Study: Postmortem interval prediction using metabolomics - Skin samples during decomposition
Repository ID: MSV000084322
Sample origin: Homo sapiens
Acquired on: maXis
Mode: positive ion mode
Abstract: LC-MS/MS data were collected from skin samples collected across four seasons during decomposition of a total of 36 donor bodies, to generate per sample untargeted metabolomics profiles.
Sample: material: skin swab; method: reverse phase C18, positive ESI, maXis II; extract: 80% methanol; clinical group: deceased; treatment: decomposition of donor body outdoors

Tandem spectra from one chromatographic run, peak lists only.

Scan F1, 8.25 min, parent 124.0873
#m/z (Th)	Abundance
124.0901	100
124.0645	26
123.0961	12
124.2810	8
123.3153	4

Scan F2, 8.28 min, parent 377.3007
#m/z (Th)	Abundance
377.3016	100
375.2958	24
95.0501	7
195.1284	6
306.2624	5
242.0725	4
225.1180	4
235.1738	4
358.2540	4
305.2629	3
183.2030	3
205.1265	3
373.3907	2

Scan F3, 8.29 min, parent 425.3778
#m/z (Th)	Abundance
205.1941	100
425.3723	85
109.1039	52
107.0851	50
329.2934	37
231.2156	35
269.2210	33
185.1375	32
423.3646	30
203.1810	30
271.2454	28
187.1523	27
95.0863	27
218.2026	27
245.2248	27
217.1996	25
323.2455	24
195.1755	20
407.3435	20
278.2481	19
255.0677	18
230.2096	17
255.1996	17
405.3092	17
199.0043	16
202.1333	16
297.2556	16
221.1806	16

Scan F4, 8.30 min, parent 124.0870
#m/z (Th)	Abundance
124.0845	100
124.0487	25
123.0571	15
124.1863	5

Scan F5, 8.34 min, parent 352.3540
#m/z (Th)	Abundance
352.3550	100
279.2265	8
305.1736	7
139.0976	6
189.1116	6
193.1005	5
111.0837	5
309.2003	5
169.1137	5
109.0659	5
317.2203	4
233.2065	4
277.1971	4
278.2049	4
297.2309	4
318.2008	3

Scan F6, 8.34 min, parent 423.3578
#m/z (Th)	Abundance
180.9913	100
218.1945	75
205.1925	74
191.1796	71
421.3185	68
121.1012	65
293.1085	65
203.1757	62
367.1828	61
180.9758	59
259.2411	59
163.1395	58
245.2179	58
421.3652	57
189.1628	56
231.1733	55
231.2029	54
175.1539	52
390.3315	49
299.1960	49
217.1597	48
109.1053	45
257.2261	45
204.1488	45
205.1464	45
207.1691	43
407.3752	43
85.1013	42

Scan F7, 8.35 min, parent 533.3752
#m/z (Th)	Abundance
533.3774	100
531.3878	47
99.0448	28
139.0215	26
155.1087	25
251.2020	25
168.1068	22
279.2336	21
126.0942	19
189.1066	19
256.1121	19
142.1108	18
531.3182	18
161.1245	17
263.2136	17
333.2989	17
252.2175	16
224.1910	16
277.2269	16
381.2764	16
250.1315	15
373.2702	15
514.1739	15
143.0869	15
166.1533	15
307.2270	15
305.2619	15
393.3034	15

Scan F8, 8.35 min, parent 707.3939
#m/z (Th)	Abundance
707.3995	100
117.0927	44
705.4797	20
157.1211	17
175.1258	16
291.2192	15
349.2611	15
233.1634	15
366.1071	15
705.3676	14
295.2319	14
204.1486	13
705.5840	13
365.1375	12
309.2175	11
227.1189	11
117.0740	11
303.1802	11
115.0704	10
689.4783	9
704.5013	9
517.3852	9
651.3275	9
424.2769	9
705.3002	8
367.2790	8
392.2802	8
155.1015	8

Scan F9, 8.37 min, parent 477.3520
#m/z (Th)	Abundance
126.1260	100
107.0769	96
350.2881	94
475.3548	93
113.0959	86
221.1256	86
109.0980	85
195.1143	78
303.2397	78
249.8227	71
379.2813	71
437.2954	71
348.2474	65
193.1559	64
319.2191	64
445.4109	64
475.3198	61
175.0773	58
439.3620	57
475.4018	54
212.1168	51
351.2513	50
239.1809	44
267.2714	42
461.2590	40
435.3438	39
91.0545	38
377.3086	32

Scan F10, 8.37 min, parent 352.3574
#m/z (Th)	Abundance
352.3565	100
312.3202	14
277.2185	14
226.2112	13
88.1081	12
151.0695	10
251.2476	9
96.0777	8
159.1216	8
333.2972	8
240.1904	8
181.1316	7
213.2002	7
237.2417	7
245.1849	7
213.1501	7
249.1852	7
235.1632	7
123.0706	7
184.1729	6
179.1215	6
317.1073	6
225.1281	6
279.1969	6
114.0954	5
278.2025	5
153.0910	5
248.2549	5

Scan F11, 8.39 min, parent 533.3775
#m/z (Th)	Abundance
533.3813	100
303.1913	20
373.2594	19
303.1582	12
391.2756	12
531.4003	12
170.1122	10
531.3648	9
304.1901	9
224.2230	8
83.0798	7
374.2428	7
531.4427	7
189.1128	7
97.0675	6
193.0945	6
217.1117	6
123.1035	6
224.1272	6
368.2464	6
452.2827	6
530.2480	6
351.2527	6
85.1000	6
184.1047	6
277.2291	6
474.3519	6
169.0889	6

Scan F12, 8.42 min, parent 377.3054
#m/z (Th)	Abundance
377.3004	100
325.2043	13
242.2068	10
375.2469	8
195.1261	7
193.1218	5

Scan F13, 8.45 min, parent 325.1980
#m/z (Th)	Abundance
325.1979	100
323.1821	8
209.0947	6
149.0613	5
233.1450	5
263.1920	4
207.1688	4
267.1346	4
307.1710	3
323.2530	3
323.2188	1

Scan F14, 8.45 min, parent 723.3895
#m/z (Th)	Abundance
723.3892	100
611.2690	7
667.3071	5
555.2207	5
499.1447	4
555.1871	3
668.3412	3
612.2726	2
721.5500	2
117.0938	2
421.2040	2
537.1951	2
279.2272	2
720.4602	2
721.3868	2
721.4594	2
521.2775	2
721.4403	2
337.1628	2
238.1767	2
423.2083	2
465.2134	2
482.1417	2
667.2276	2
481.1525	2
721.3350	2
593.2613	2
409.1487	2

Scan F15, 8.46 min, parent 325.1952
#m/z (Th)	Abundance
325.1987	100
323.2977	14
269.1372	7
284.2871	5
205.1585	5
209.1513	5
291.1786	4
323.3297	4
283.2599	3
267.2674	3
320.0657	2
181.1185	2

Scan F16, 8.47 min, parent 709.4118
#m/z (Th)	Abundance
709.4106	100
707.3947	88
707.4709	75
365.1235	36
366.1359	27
295.2158	24
175.1326	24
296.2585	22
236.1382	21
283.2310	21
427.2840	21
607.3354	19
201.1362	19
306.2097	19
706.5223	19
191.9737	18
238.1401	18
248.2374	18
185.1068	18
297.2669	18
447.2458	17
549.2801	17
117.0906	17
295.2408	17
379.2409	17
455.2627	16
475.2087	16
207.1004	16

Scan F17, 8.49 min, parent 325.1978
#m/z (Th)	Abundance
325.1972	100
165.1269	7
135.1255	6
261.2415	5
308.2039	4
208.1287	3

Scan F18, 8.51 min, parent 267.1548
#m/z (Th)	Abundance
267.1573	100
209.1194	20
265.2760	15
141.1303	12
265.1278	11
249.2639	10
249.1441	7

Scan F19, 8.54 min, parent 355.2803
#m/z (Th)	Abundance
355.2848	100
226.1347	15
177.0715	11
91.0545	10
353.3011	8
263.2416	8
321.2444	6
353.3683	6
199.1471	4
271.2237	4
125.1360	3

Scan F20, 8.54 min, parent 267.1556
#m/z (Th)	Abundance
267.1557	100
185.1098	16
195.1393	15
98.9834	12
251.1315	10
231.1434	9
265.1504	6

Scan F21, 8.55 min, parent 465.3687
#m/z (Th)	Abundance
463.3923	100
463.3633	74
199.1141	69
155.1107	66
463.3089	64
161.0896	58
179.1435	58
127.0717	56
251.1320	56
173.1128	54
305.2448	53
319.3039	48
325.2638	48
364.2655	48
95.0838	47
182.1119	44
188.1541	42
450.2611	41
100.1249	39
222.1766	38
250.2484	38
286.0472	38
347.3043	38
319.2584	36
381.3230	36
417.3710	36
226.1381	35
290.2889	34

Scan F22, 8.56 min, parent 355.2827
#m/z (Th)	Abundance
222.0402	100
105.0292	97
123.1163	84
199.1610	70
95.0901	63
353.2948	49
183.1274	35
279.2322	31

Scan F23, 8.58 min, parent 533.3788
#m/z (Th)	Abundance
533.3773	100
251.2067	5
233.1843	5
303.1836	4
531.4070	4
515.4407	3
391.2732	3
123.0443	3
167.0684	3
252.2166	2
277.2136	2
531.3356	2
181.1222	2
334.2221	2
261.1598	2
307.2845	2
253.1887	2
280.2399	2
392.2481	2
237.1990	2
238.2053	2
183.1071	2
178.1319	2
279.1925	2
392.2732	2
269.2127	2
276.1634	2
354.2343	2

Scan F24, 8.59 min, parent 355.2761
#m/z (Th)	Abundance
355.2751	100
184.1343	14
264.1158	11
278.2180	11
353.3689	10
177.1246	9
319.2135	9
167.1847	5
162.0506	4

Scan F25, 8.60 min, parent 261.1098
#m/z (Th)	Abundance
261.1089	100
184.0978	4

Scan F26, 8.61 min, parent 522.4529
#m/z (Th)	Abundance
224.2033	100
242.2144	69
237.1913	31
519.4391	26
265.2251	22
238.1951	22
520.4666	20
114.0906	19
468.2695	19
225.2079	19
193.0609	15
277.2168	15
506.4392	15
303.1894	14
194.0826	14
321.2316	13
194.1519	13
504.3850	13
239.1567	13
295.2596	13
168.1261	13
519.3853	13
243.2165	13
128.0611	12
488.4175	12
209.1557	12
189.1767	12
271.2108	12

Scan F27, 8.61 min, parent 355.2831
#m/z (Th)	Abundance
355.2801	100
141.1091	22
83.0847	18
112.1161	18
255.2149	17
161.1375	14
353.3373	14
317.2567	12
353.2729	8
168.1503	8
338.3172	8
353.3723	7
194.8329	6

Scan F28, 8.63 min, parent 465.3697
#m/z (Th)	Abundance
346.3224	100
235.1609	86
181.1292	84
236.2126	77
125.0443	73
181.1536	73
253.1754	71
182.1537	70
89.0554	67
211.2106	66
257.2009	64
319.2893	61
168.1384	57
177.1211	53
463.3918	53
252.1475	47
193.1064	46
449.3916	37
463.3585	37
270.1333	36
142.1119	34
326.0273	26

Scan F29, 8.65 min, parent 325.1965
#m/z (Th)	Abundance
325.1990	100
323.2390	8
102.0882	7
289.1636	6
288.1612	6
323.2123	6
249.7971	5
323.2995	4
289.2880	4
91.0549	3
291.1596	2

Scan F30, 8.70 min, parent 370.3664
#m/z (Th)	Abundance
111.1105	100
368.3378	100
367.3286	84
135.1059	75
113.1023	72
148.1187	72
159.0957	70
161.1277	67
165.1702	67
368.2384	67
146.1029	63
253.2567	58
200.0593	57
352.3585	55
353.3514	54
208.1106	49
368.3807	45
125.1230	37
121.0660	31
291.9436	27

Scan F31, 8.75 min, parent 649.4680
#m/z (Th)	Abundance
337.1001	100
649.4601	49
338.1125	28
647.4711	25
293.2024	19
339.2898	19
631.4989	17
646.4650	13
350.2718	13
433.3062	13
228.1531	12
349.1834	12
125.0894	12
316.1979	12
305.0859	12
206.1180	12
224.1473	11
225.1260	11
177.1263	11
143.1061	11
179.1279	11
237.1874	11
451.2592	11
213.1060	10
628.4756	10
647.4271	10
183.0884	10
633.4092	10

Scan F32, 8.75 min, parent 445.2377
#m/z (Th)	Abundance
443.3249	100
315.1082	63
290.1620	61
427.3567	57
177.0906	52
131.1632	50
95.0857	50
93.0719	48
190.1698	46
425.3889	44
189.1328	43
429.0917	42
427.3194	41
179.0778	40
123.1083	39
273.1783	39
288.2577	39
389.1595	39
317.1983	35
229.1175	33
251.1771	31
442.3610	31
442.4340	30
167.0754	28
217.1845	28
443.2692	27
162.1129	18

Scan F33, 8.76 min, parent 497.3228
#m/z (Th)	Abundance
213.1544	100
323.2821	98
335.2591	78
357.2645	59
260.2135	57
336.2827	53
495.4103	50
292.1501	50
196.1671	49
329.3264	46
454.3317	46
168.1378	45
263.1402	44
357.2920	44
495.2347	41
211.1376	41
149.0524	39
336.2530	39
224.2040	37
324.3011	37
482.3567	37
186.1510	36
165.1313	35
324.2686	35
478.4419	35
213.1215	34
201.0646	34
328.2318	34

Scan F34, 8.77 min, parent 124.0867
#m/z (Th)	Abundance
124.0845	100
123.0911	20
124.0557	15
124.1229	2

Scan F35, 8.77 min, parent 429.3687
#m/z (Th)	Abundance
429.3656	100
111.1203	59
412.3642	42
427.3477	41
411.3519	39
97.1047	39
427.3823	30
383.3505	29
203.1398	25
165.1716	25
288.1792	25
325.1302	24
159.1104	23
190.1056	23
265.2979	22
409.3491	22
139.1348	20
309.2164	20
410.3523	20
125.0996	19
171.0952	19
174.1028	19
187.1363	19
370.3258	19
180.0722	18
181.1844	18
191.1794	18
218.1590	18

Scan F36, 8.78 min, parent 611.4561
#m/z (Th)	Abundance
609.5138	100
227.1623	89
609.4524	77
297.2871	45
608.4439	36
424.3654	35
423.3721	33
209.1490	32
211.1389	31
423.3448	30
295.2399	26
228.1594	26
314.2767	25
591.4943	23
315.3127	22
591.4529	22
171.1091	22
609.3354	20
173.1208	19
241.1916	19
279.2250	18
311.3011	18
245.2034	17
326.2383	17
371.1068	17
298.2300	17
436.1564	17
133.0943	16

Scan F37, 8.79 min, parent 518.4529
#m/z (Th)	Abundance
518.4550	100
233.1092	55
402.3659	50
235.1249	26
420.3875	19
237.1662	18
236.1634	15
421.3550	14
265.2416	10
379.2605	10
175.1306	8
397.2421	8
355.2721	8
240.1830	8
235.0853	8
266.2119	8
197.1603	7
237.0281	7
227.1647	7
293.2101	7
168.1428	7
420.3136	7
237.1911	6
403.3672	6
365.2350	6
420.3488	6
350.3056	5
418.3695	5

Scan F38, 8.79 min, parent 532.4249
#m/z (Th)	Abundance
532.4325	100
530.4523	50
251.2119	35
323.2925	24
253.1878	22
250.1733	20
262.2446	17
261.2131	17
530.3531	16
252.1583	16
187.1532	15
253.1588	14
402.3629	14
297.2352	14
291.1864	14
512.4501	13
187.2356	13
113.0914	12
252.2112	11
309.2233	11
339.2209	11
266.2283	10
290.1799	10
322.3289	10
515.3349	10
529.4291	10
404.3698	9
251.1816	9

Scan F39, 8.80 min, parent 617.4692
#m/z (Th)	Abundance
617.4724	100
335.2147	40
615.5075	14
235.1347	11
207.1355	9
336.2180	9
235.1100	9
238.1851	8
246.2440	7
267.1487	7
335.1386	7
295.2089	6
335.1725	6
298.2339	6
195.0979	6
261.1509	6
334.1490	6
614.4517	6
319.2162	6
381.2164	6
277.2058	6
299.2476	5
603.5088	5
278.1898	5
306.2443	5
288.1120	5
321.2414	5
463.3806	5

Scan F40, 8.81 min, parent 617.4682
#m/z (Th)	Abundance
617.4625	100
335.2051	19
615.4693	17
195.0945	15
335.2342	14
615.4202	11
290.1897	9
323.2690	9
175.1385	9
207.1211	9
336.2246	8
267.1521	8
285.2746	8
331.0984	8
323.2999	8
415.3526	8
614.4682	8
223.1675	7
393.9662	7
208.1270	7
225.2480	7
337.2308	7
137.1285	6
268.1662	6
345.1770	6
480.3249	6
259.2049	6
317.2033	6

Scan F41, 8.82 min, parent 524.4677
#m/z (Th)	Abundance
242.2073	100
224.2003	81
260.2236	61
506.4307	31
507.4020	18
507.4629	16
155.1048	16
522.3827	15
113.0929	15
128.1027	14
213.1588	14
225.2021	14
230.1604	14
278.2162	14
109.0670	12
219.2053	12
260.1759	12
221.1370	12
506.3082	11
328.2085	10
522.4720	10
251.1301	10
227.1458	10
243.1881	10
225.1831	10
325.3003	10
415.2132	9
229.1951	9

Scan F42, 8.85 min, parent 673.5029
#m/z (Th)	Abundance
673.4965	100
671.4764	23
671.4336	22
335.2155	14
411.3540	13
670.6001	13
283.2486	12
308.1607	11
393.3003	11
227.1977	10
253.1816	10
226.1588	10
242.1202	9
508.4215	9
213.1519	8
482.3758	8
95.0909	8
143.1002	8
337.2229	8
97.0996	8
541.3302	8
247.1688	8
375.1516	8
194.1210	8
278.2128	8
297.2169	7
519.4133	7
259.2093	7

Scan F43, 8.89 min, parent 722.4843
#m/z (Th)	Abundance
663.4592	100
495.2584	56
439.2014	44
607.3972	42
664.4518	38
551.3275	37
685.4352	34
496.2743	21
440.1915	20
607.3581	20
383.1301	15
608.3930	15
327.0807	13
552.3334	11
664.3942	10
254.2323	9
609.3927	9
328.0928	9
720.4929	8
439.1402	8
663.3179	8
720.5431	7
553.3459	7
552.2920	7
719.5369	7
195.0982	6
291.0944	6
365.3016	6

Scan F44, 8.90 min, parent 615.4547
#m/z (Th)	Abundance
615.4610	100
227.1641	55
321.2830	35
277.2159	26
333.1576	24
613.4640	22
335.2521	19
321.2499	19
333.2578	19
612.2954	17
251.1326	16
331.1783	16
195.2069	16
195.0911	15
207.1300	15
133.0978	14
439.3334	13
545.3119	13
293.1966	13
334.2068	13
442.3517	13
285.2007	13
311.1867	13
227.0861	12
346.2299	12
137.1183	12
289.1667	12
410.3568	12

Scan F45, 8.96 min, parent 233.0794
#m/z (Th)	Abundance
233.0753	100
233.0336	15

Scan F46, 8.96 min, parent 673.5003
#m/z (Th)	Abundance
673.5031	100
671.4459	15
671.5137	15
307.2500	11
394.2558	10
303.2074	9
230.1809	9
250.2141	9
163.0785	8
393.3040	8
178.1539	8
557.4355	8
263.0920	7
335.2219	7
343.3126	7
425.3466	7
633.4990	7
125.0298	7
249.1523	7
561.4437	7
119.0843	7
248.1369	7
175.1194	7
227.1383	7
251.0865	7
261.1306	7
308.1384	7
229.1294	6

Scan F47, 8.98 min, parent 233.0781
#m/z (Th)	Abundance
233.0780	100
164.1407	7

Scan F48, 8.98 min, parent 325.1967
#m/z (Th)	Abundance
325.2001	100
124.1151	13
207.1786	11
169.0869	8
224.1656	8
187.0683	6
225.0531	5
289.1942	5
305.1542	5

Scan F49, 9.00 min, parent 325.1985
#m/z (Th)	Abundance
325.2025	100
213.0526	17
165.1707	11
195.1686	9
309.2235	7
305.2115	6
307.2630	6

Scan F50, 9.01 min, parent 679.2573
#m/z (Th)	Abundance
365.1320	100
337.0934	27
366.1214	26
279.2331	13
676.5059	13
365.0764	12
140.0975	11
394.2897	11
677.5356	10
383.1458	9
414.2592	9
677.4800	9
191.1233	9
308.1902	9
281.1403	9
168.1434	9
627.4825	8
325.2862	8
114.0623	8
350.3318	8
676.5724	8
175.1349	7
661.5118	7
677.5764	7
335.1847	7
118.0963	7
399.2253	7
338.0883	7

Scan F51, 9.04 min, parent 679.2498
#m/z (Th)	Abundance
365.1319	100
366.1400	45
337.0964	38
677.5148	29
366.0728	15
250.2072	14
137.0951	13
677.4316	13
263.2284	13
97.0990	13
137.0594	13
277.2411	12
393.2796	12
154.1027	12
493.3608	12
101.0935	12
259.1853	12
304.2212	11
377.2920	11
521.4238	11
237.1912	11
436.2984	11
161.0955	11
338.1058	10
400.2629	10
295.1774	10
676.5026	10
469.3506	9
